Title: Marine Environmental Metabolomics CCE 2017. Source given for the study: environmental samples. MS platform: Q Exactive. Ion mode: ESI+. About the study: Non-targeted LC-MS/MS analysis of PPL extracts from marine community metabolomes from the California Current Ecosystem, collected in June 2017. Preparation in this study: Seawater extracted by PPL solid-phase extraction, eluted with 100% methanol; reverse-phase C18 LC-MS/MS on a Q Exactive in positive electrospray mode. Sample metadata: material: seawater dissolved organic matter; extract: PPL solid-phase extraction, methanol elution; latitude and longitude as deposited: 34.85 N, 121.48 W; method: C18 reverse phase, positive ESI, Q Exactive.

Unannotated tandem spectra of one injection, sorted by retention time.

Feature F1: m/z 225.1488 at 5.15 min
# W (≤ 10 %)
109.065; 121.101; 125.096; 139.112; 149.096; 179.107; 183.138; 207.102
# M (10–40 %)
99.044; 107.086; 123.081; 151.076; 165.091; 167.107; 225.149
# S (> 40 %)
85.029; 123.117; 207.138

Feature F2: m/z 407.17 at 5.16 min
# M (10–40 %)
227.107; 255.138; 269.118; 283.133; 297.149; 311.128; 315.123; 325.144; 329.140; 343.120; 343.157; 361.127; 361.167; 371.148; 389.116
# S (> 40 %)
235.181; 389.164; 407.173

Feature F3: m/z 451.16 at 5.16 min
# M (10–40 %)
239.107; 241.123; 281.116; 295.131; 299.126; 309.111; 327.122; 341.138; 355.117; 369.131; 373.128; 387.141; 415.130; 419.133; 433.142; 433.193; 447.345
# S (> 40 %)
451.156

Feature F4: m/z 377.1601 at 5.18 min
# M (10–40 %)
107.086; 169.101; 173.096; 215.106; 225.128; 239.107; 253.123; 267.138; 271.133; 285.149; 299.128; 313.143; 317.141; 331.155; 341.139; 345.142; 359.151
# S (> 40 %)
377.163

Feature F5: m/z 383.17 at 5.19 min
# S (> 40 %)
173.096; 215.107; 217.087; 217.122; 231.102; 241.123; 245.117; 259.133; 273.112; 287.128; 301.143; 305.102; 305.138; 319.119; 319.155; 347.149; 365.163; 383.172

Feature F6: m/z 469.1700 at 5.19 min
# M (10–40 %)
109.065; 123.081; 135.080; 147.080; 218.958; 243.102; 259.063; 285.111; 299.128; 327.123; 345.132; 355.106; 372.253; 373.129; 387.143; 391.138; 447.346
# S (> 40 %)
469.165

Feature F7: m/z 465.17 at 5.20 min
# S (> 40 %)
109.065; 135.081; 157.102; 159.081; 227.108; 253.122; 313.143; 323.129; 341.140; 355.156; 369.134; 383.151; 387.146; 401.159; 429.150; 433.155; 447.167; 447.343

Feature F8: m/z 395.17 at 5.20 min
# M (10–40 %)
171.117; 199.112; 243.102; 243.138; 253.123; 285.148; 331.118; 377.122
# S (> 40 %)
229.122; 257.117; 271.133; 299.128; 313.143; 317.139; 331.154; 359.150; 377.161; 395.170

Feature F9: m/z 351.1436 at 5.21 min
# M (10–40 %)
171.117; 185.097; 199.112; 213.127; 227.107; 231.101; 241.123; 245.117; 259.132; 273.113; 287.129; 287.165; 305.139; 315.122; 315.159; 333.171
# S (> 40 %)
333.134; 351.144

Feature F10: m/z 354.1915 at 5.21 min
# W (≤ 10 %)
108.081; 119.086; 155.107; 180.102; 187.112; 205.123; 216.138; 226.108; 248.164; 294.169; 322.129; 322.165; 336.146
# M (10–40 %)
88.039; 94.065; 95.086
# S (> 40 %)
308.185; 354.192

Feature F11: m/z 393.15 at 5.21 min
# M (10–40 %)
199.112; 227.107; 241.122; 255.138; 269.117; 283.133; 287.128; 297.112; 301.144; 311.127; 315.124; 329.138; 333.136; 347.150; 357.134; 361.134; 375.144
# S (> 40 %)
393.155

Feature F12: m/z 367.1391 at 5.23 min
# M (10–40 %)
215.107; 229.122; 243.102; 243.138; 257.117; 261.111; 271.133; 275.129; 285.149; 289.107; 289.144; 303.159; 321.134; 331.155; 349.129; 349.167
# S (> 40 %)
303.123; 367.138

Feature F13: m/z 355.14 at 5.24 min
# S (> 40 %)
159.117; 173.096; 189.091; 203.107; 217.087; 217.123; 231.102; 245.117; 249.111; 259.096; 263.127; 277.107; 291.123; 295.117; 309.133; 309.189; 319.118; 337.129

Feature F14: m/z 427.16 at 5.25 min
# S (> 40 %)
109.065; 199.112; 201.091; 229.123; 241.123; 243.102; 257.117; 271.098; 285.112; 299.128; 303.123; 317.139; 331.117; 345.134; 349.129; 363.146; 391.134; 409.148

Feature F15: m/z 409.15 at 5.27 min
# M (10–40 %)
241.122; 257.117; 271.095; 285.111; 299.126; 303.121; 313.142; 317.138; 327.158; 331.117; 345.132; 345.168; 363.143; 373.124; 377.125; 391.134; 391.177
# S (> 40 %)
409.146

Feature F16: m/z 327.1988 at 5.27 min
# M (10–40 %)
97.011; 107.086; 111.026; 113.042; 131.086; 145.101; 159.117; 171.048; 173.063; 231.102; 235.152; 241.126; 249.112; 249.168; 277.162; 309.188
# S (> 40 %)
141.037; 327.200

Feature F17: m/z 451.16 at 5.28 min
# M (10–40 %)
157.101; 253.124; 283.132; 299.125; 327.121; 327.157; 355.115; 355.153; 369.133; 373.127; 387.142; 405.154; 415.132; 419.129; 433.142; 433.193; 447.350
# S (> 40 %)
451.155

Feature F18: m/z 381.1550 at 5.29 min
# M (10–40 %)
105.070; 119.086; 215.107; 229.123; 243.139; 257.117; 271.133; 275.128; 285.112; 299.127; 303.124; 335.149; 345.133; 345.171; 349.136
# S (> 40 %)
317.139; 363.144; 381.154

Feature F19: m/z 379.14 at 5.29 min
# M (10–40 %)
183.117; 227.107; 241.122; 245.117; 255.138; 273.112; 287.128; 297.148; 301.107; 301.144; 315.123; 315.159; 333.133; 333.171; 343.155; 361.129; 361.166
# S (> 40 %)
379.138

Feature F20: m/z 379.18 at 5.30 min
# M (10–40 %)
241.123; 255.102; 255.137; 283.133; 297.148; 301.144; 333.171; 347.116
# S (> 40 %)
227.107; 287.128; 301.108; 315.123; 315.159; 333.134; 343.156; 361.129; 361.167; 379.179

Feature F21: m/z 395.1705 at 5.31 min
# M (10–40 %)
201.091; 211.112; 215.107; 229.122; 243.102; 257.117; 285.148; 299.128; 317.139; 331.119; 363.153; 377.123
# S (> 40 %)
271.133; 313.143; 331.155; 359.150; 377.164; 395.169

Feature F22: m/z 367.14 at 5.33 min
# M (10–40 %)
187.112; 201.091; 257.117
# S (> 40 %)
173.096; 215.107; 229.122; 243.101; 261.112; 275.128; 285.148; 289.107; 303.123; 303.159; 321.134; 331.154; 349.128; 349.166; 367.136

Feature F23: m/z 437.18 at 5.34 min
# S (> 40 %)
239.108; 253.122; 267.138; 271.133; 295.133; 299.127; 313.107; 313.144; 327.160; 341.138; 355.155; 359.152; 373.128; 373.167; 391.182; 401.160; 419.131; 419.179

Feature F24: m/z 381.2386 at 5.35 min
# S (> 40 %)
105.070; 119.086; 157.101; 215.107; 229.123; 229.158; 257.117; 271.133; 275.128; 285.112; 289.144; 299.127; 303.123; 317.139; 335.150; 345.134; 363.145; 381.243

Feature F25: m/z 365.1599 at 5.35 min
# M (10–40 %)
171.117; 199.112; 213.092; 213.127; 227.107; 241.122; 255.138; 259.133; 269.117; 273.149; 283.133; 287.128; 305.140
# S (> 40 %)
301.143; 319.155; 329.138; 347.150; 365.161

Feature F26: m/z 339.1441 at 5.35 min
# M (10–40 %)
119.086; 187.112; 201.091; 229.122; 233.117; 243.102; 247.132; 257.118; 303.159; 321.170
# S (> 40 %)
173.096; 215.107; 261.112; 275.128; 293.139; 303.123; 321.134; 339.143

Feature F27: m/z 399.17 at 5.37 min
# S (> 40 %)
173.096; 187.112; 189.091; 203.107; 215.107; 229.122; 243.102; 247.095; 257.117; 261.111; 275.128; 289.107; 303.123; 317.138; 321.133; 335.150; 363.144; 381.153

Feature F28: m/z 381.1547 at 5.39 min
# M (10–40 %)
196.097; 215.107; 229.122; 243.101; 243.138; 257.117; 271.133; 275.128; 285.112; 289.144; 299.128; 303.123; 335.150; 345.134
# S (> 40 %)
164.071; 317.139; 363.146; 381.155

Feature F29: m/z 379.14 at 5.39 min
# M (10–40 %)
227.107; 241.123; 255.101; 255.138; 269.117; 273.113; 287.128; 297.148; 301.108; 301.144; 315.123; 315.159; 333.133; 333.171; 343.155; 361.128; 361.166
# S (> 40 %)
379.138

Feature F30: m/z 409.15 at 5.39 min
# M (10–40 %)
81.034; 127.039; 199.112; 215.107; 257.118; 271.133; 285.112; 299.128; 313.109; 313.139; 317.139; 327.159; 331.117; 343.051; 345.134; 391.132; 391.184
# S (> 40 %)
409.148

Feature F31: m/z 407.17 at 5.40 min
# M (10–40 %)
157.101; 227.107; 241.122; 255.139; 269.117; 283.133; 297.148; 301.144; 311.129; 315.159; 325.144; 329.139; 343.155; 361.166; 371.148; 375.144; 389.163
# S (> 40 %)
407.172

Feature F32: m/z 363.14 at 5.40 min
# M (10–40 %)
157.102; 171.117; 211.112; 229.122; 239.107; 253.123; 257.117; 271.133; 285.112; 299.128; 299.164; 303.124; 317.139; 327.161; 331.126; 345.135; 345.173
# S (> 40 %)
363.144

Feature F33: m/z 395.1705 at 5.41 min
# M (10–40 %)
157.101; 201.091; 215.107; 229.123; 243.102; 243.138; 257.117; 285.148; 289.144; 313.143; 317.139; 349.167
# S (> 40 %)
271.133; 299.128; 331.154; 359.150; 377.162; 395.171

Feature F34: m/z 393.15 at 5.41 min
# M (10–40 %)
227.107; 241.123; 255.102; 255.138; 269.117; 283.133; 287.128; 297.112; 301.144; 311.128; 315.123; 329.138; 333.135; 347.151; 357.133; 361.133; 375.144
# S (> 40 %)
393.155

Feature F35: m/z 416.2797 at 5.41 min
# W (≤ 10 %)
138.128; 162.128; 176.143; 177.151; 178.160; 188.144; 303.123; 321.133; 335.149; 349.129; 353.159; 363.144; 380.259; 381.155
# M (10–40 %)
190.159; 274.217; 398.270
# S (> 40 %)
416.284

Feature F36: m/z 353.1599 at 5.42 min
# M (10–40 %)
145.101; 157.101; 173.096; 187.112; 201.092; 243.138; 247.132; 257.117; 261.113; 271.133
# S (> 40 %)
215.107; 229.122; 275.128; 289.144; 307.154; 317.138; 335.150; 353.160

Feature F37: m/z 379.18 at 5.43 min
# M (10–40 %)
157.102; 171.117; 255.102; 255.138; 273.112; 297.148; 301.107; 301.144
# S (> 40 %)
227.107; 241.122; 287.128; 315.122; 315.159; 333.133; 343.155; 361.128; 361.166; 379.177

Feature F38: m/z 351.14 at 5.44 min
# M (10–40 %)
157.101; 199.112; 203.107; 227.107; 231.101; 241.122; 245.117; 259.133; 273.113; 287.128; 287.164; 291.124; 305.139; 315.123; 315.159; 333.170
# S (> 40 %)
333.134; 351.144

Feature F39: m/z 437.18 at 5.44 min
# S (> 40 %)
211.112; 253.123; 267.138; 281.118; 285.112; 299.128; 313.144; 327.129; 327.158; 341.139; 345.135; 355.155; 359.152; 373.167; 387.147; 391.184; 401.160; 419.177

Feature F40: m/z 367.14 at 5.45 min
# M (10–40 %)
201.091; 215.107; 229.122; 243.102; 257.118; 261.112; 271.133; 275.128; 285.148; 289.144; 303.123; 321.134; 331.154
# S (> 40 %)
289.107; 303.159; 349.128; 349.166; 367.137

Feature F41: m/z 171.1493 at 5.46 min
# M (10–40 %)
83.086
# S (> 40 %)
89.071; 171.149

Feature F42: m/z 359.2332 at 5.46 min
# W (≤ 10 %)
93.070; 105.070; 121.101; 146.096; 160.112; 178.123
# M (10–40 %)
85.040; 107.086; 122.096; 133.101; 135.081; 149.096; 161.096; 164.107; 176.107; 196.133
# S (> 40 %)
205.134; 359.234

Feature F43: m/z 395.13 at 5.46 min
# M (10–40 %)
187.112; 215.107; 229.122; 243.102; 243.138; 257.118; 271.133; 285.148; 289.112; 289.140; 299.127; 313.143; 317.139; 331.154; 349.166; 359.149
# S (> 40 %)
377.162; 395.132

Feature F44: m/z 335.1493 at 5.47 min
# M (10–40 %)
145.102; 157.101; 159.117; 171.117; 183.117; 187.112; 201.127; 215.107; 229.122; 243.137; 257.116; 271.133; 275.129; 299.128; 303.132; 317.140
# S (> 40 %)
289.144; 335.150

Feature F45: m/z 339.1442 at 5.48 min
# M (10–40 %)
171.117; 205.122; 229.122; 247.133; 293.138; 303.122
# S (> 40 %)
145.101; 173.096; 187.112; 201.091; 215.107; 219.102; 233.117; 243.101; 261.112; 275.128; 321.134; 339.142

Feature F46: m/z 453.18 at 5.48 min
# M (10–40 %)
201.092; 215.107; 241.123; 269.117; 283.133; 311.128; 329.138; 343.155; 371.149; 403.141; 417.153; 421.154; 435.166; 447.350
# S (> 40 %)
357.134; 375.145; 389.162; 453.178

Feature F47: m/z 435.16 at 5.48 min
# M (10–40 %)
83.049; 159.080; 223.113; 353.139
# S (> 40 %)
95.049; 265.123; 283.134; 311.129; 325.144; 339.126; 343.157; 357.132; 357.174; 371.151; 389.159; 399.185; 403.141; 417.151

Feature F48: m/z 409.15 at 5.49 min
# S (> 40 %)
199.113; 211.112; 257.117; 285.110; 285.146; 299.125; 313.104; 317.138; 327.157; 331.118; 345.131; 345.169; 363.143; 373.123; 373.168; 377.121; 391.132; 391.183

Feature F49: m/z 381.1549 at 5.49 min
# M (10–40 %)
201.091; 215.107; 229.123; 243.101; 243.139; 257.117; 271.132; 275.128; 285.112; 289.143; 299.128; 335.149; 345.134; 363.182
# S (> 40 %)
303.123; 317.139; 363.145; 381.154

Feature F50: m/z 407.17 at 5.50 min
# M (10–40 %)
227.107; 241.123; 255.138; 269.118; 283.133; 297.148; 301.144; 311.128; 315.159; 325.144; 329.141; 361.166; 371.148; 375.151; 389.205
# S (> 40 %)
343.155; 389.161; 407.171

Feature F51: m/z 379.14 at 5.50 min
# M (10–40 %)
171.117; 227.107; 241.122; 255.102; 255.138; 269.152; 273.148; 287.128; 297.148; 301.108; 301.144; 315.123; 315.159; 333.133; 343.155; 361.129; 361.166
# S (> 40 %)
379.137

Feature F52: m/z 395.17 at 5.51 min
# M (10–40 %)
211.112; 215.107; 243.139; 289.144; 349.128
# S (> 40 %)
229.123; 257.117; 271.133; 285.148; 299.127; 303.123; 313.143; 317.139; 331.154; 349.166; 359.149; 377.162; 395.171

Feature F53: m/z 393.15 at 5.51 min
# M (10–40 %)
171.117; 227.107; 241.122; 255.101; 255.138; 269.117; 283.133; 287.128; 301.143; 315.122; 329.138; 329.175; 347.150; 357.134; 357.171; 361.137; 375.143
# S (> 40 %)
393.155

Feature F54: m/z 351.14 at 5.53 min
# M (10–40 %)
159.117; 171.117; 199.112; 203.107; 217.122; 227.107; 241.123; 245.117; 273.113; 287.164; 291.124; 305.138; 315.123; 315.159; 333.171
# S (> 40 %)
287.128; 333.134; 351.144

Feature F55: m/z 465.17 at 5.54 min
# M (10–40 %)
95.049; 107.086; 255.102; 267.138; 281.117; 295.133; 323.129; 341.138; 355.154; 369.134; 383.146; 387.139; 401.162; 429.147; 433.148; 447.164; 447.348
# S (> 40 %)
465.177

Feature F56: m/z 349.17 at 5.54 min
# M (10–40 %)
157.101; 197.133; 201.091; 215.107; 225.128; 229.122; 243.100; 243.137; 257.117; 271.133; 285.113; 303.122; 313.143; 331.118
# S (> 40 %)
285.149; 303.159; 331.155; 349.166

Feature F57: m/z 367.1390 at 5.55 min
# M (10–40 %)
157.101; 215.107; 243.102; 243.138; 257.117; 261.112; 271.133; 285.148; 289.107; 289.143
# S (> 40 %)
229.122; 303.123; 303.159; 321.133; 331.154; 349.128; 349.166; 367.137

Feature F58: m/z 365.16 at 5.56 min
# M (10–40 %)
171.117; 199.112; 213.128; 227.108; 241.122; 245.117; 255.137; 259.132; 269.118; 273.148; 283.133; 287.128; 305.140; 319.155; 329.139
# S (> 40 %)
301.143; 347.151; 365.161

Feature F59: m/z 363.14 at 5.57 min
# S (> 40 %)
157.101; 171.117; 197.097; 225.128; 229.122; 243.101; 243.138; 257.118; 271.133; 285.113; 285.149; 299.128; 299.164; 317.139; 317.176; 327.160; 345.134; 345.171

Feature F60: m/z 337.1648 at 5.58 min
# M (10–40 %)
217.122; 245.153
# S (> 40 %)
157.102; 173.096; 185.096; 203.107; 231.102; 231.138; 259.095; 259.133; 273.113; 273.149; 291.123; 291.160; 301.143; 319.118; 319.155; 337.166

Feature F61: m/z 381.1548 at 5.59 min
# M (10–40 %)
173.097; 215.107; 229.123; 243.102; 257.117; 271.133; 275.128; 285.112; 289.144; 299.128; 303.123; 335.149; 345.134; 349.134; 363.181
# S (> 40 %)
317.139; 363.145; 381.155

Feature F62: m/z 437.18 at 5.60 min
# M (10–40 %)
285.112; 313.107
# S (> 40 %)
239.108; 253.122; 271.133; 281.118; 295.133; 299.128; 313.143; 327.160; 341.140; 345.134; 355.155; 359.152; 373.167; 401.159; 405.162; 419.176

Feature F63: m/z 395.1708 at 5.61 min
# M (10–40 %)
157.101; 211.112; 225.128; 227.107; 229.123; 243.138; 257.118; 289.143; 349.165
# S (> 40 %)
271.133; 285.148; 299.128; 313.143; 317.139; 331.154; 359.149; 377.161; 395.171

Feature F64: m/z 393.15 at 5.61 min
# M (10–40 %)
199.112; 227.107; 241.123; 255.139; 269.117; 283.133; 287.128; 301.143; 311.128; 315.123; 329.139; 329.175; 333.135; 347.150; 357.133; 357.172; 375.142
# S (> 40 %)
393.154

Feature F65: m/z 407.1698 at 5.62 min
# M (10–40 %)
117.055; 173.096; 223.113; 241.122; 255.138; 269.117; 283.132; 297.148; 311.128; 315.159; 325.143; 329.138; 343.155; 361.166; 371.149; 375.148
# S (> 40 %)
389.159; 407.171

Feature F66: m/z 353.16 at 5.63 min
# M (10–40 %)
145.101; 157.101; 173.096; 187.112; 203.106; 243.139; 247.133; 257.117; 271.133; 293.139
# S (> 40 %)
215.107; 229.123; 275.128; 289.144; 307.154; 317.139; 335.149; 353.160

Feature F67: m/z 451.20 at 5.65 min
# S (> 40 %)
215.107; 253.125; 299.128; 313.143; 327.126; 327.154; 341.139; 341.173; 355.155; 373.126; 387.139; 387.190; 415.182; 419.126; 419.187; 433.148; 433.192; 447.347

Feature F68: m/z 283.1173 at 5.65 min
# M (10–40 %)
133.101; 135.080; 149.097; 159.081; 161.096; 163.076; 191.071; 191.107; 205.123; 219.138; 223.096; 247.133; 265.107; 265.142
# S (> 40 %)
177.091; 205.086; 237.112; 283.116

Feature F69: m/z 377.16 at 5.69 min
# M (10–40 %)
157.101; 183.117; 225.128; 229.123; 239.107; 243.138; 253.123; 267.138; 271.133; 285.149; 299.128; 313.143; 317.141; 331.155; 341.139; 345.138; 359.150
# S (> 40 %)
377.161

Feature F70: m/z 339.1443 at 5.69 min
# M (10–40 %)
145.101; 219.101; 243.102; 275.164; 303.159; 321.170
# S (> 40 %)
173.096; 187.112; 201.091; 215.107; 229.123; 233.117; 261.112; 275.128; 293.138; 303.122; 321.134; 339.143

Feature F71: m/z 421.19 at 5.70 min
# M (10–40 %)
95.049; 145.101; 253.123; 269.117; 283.133; 297.112; 297.148; 311.129; 325.143; 339.159; 343.119; 343.154; 357.132; 357.170; 375.186; 403.139; 403.183
# S (> 40 %)
421.190

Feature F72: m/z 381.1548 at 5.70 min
# M (10–40 %)
173.096; 187.112; 215.107; 229.122; 243.101; 243.139; 275.128; 285.112; 299.128; 335.149; 345.133; 345.171; 349.131
# S (> 40 %)
257.117; 303.123; 317.138; 363.144; 381.154

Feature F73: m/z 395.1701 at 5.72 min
# M (10–40 %)
211.112; 225.128; 243.138; 285.113; 285.148; 363.147
# S (> 40 %)
215.107; 229.122; 257.118; 271.133; 299.128; 313.143; 317.139; 331.154; 349.165; 359.150; 377.160; 395.171

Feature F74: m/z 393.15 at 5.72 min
# M (10–40 %)
227.107; 241.123; 255.102; 269.117; 283.133; 287.128; 297.112; 301.143; 315.122; 329.138; 329.175; 333.134; 347.150; 357.133; 361.131; 375.145; 375.183
# S (> 40 %)
393.153
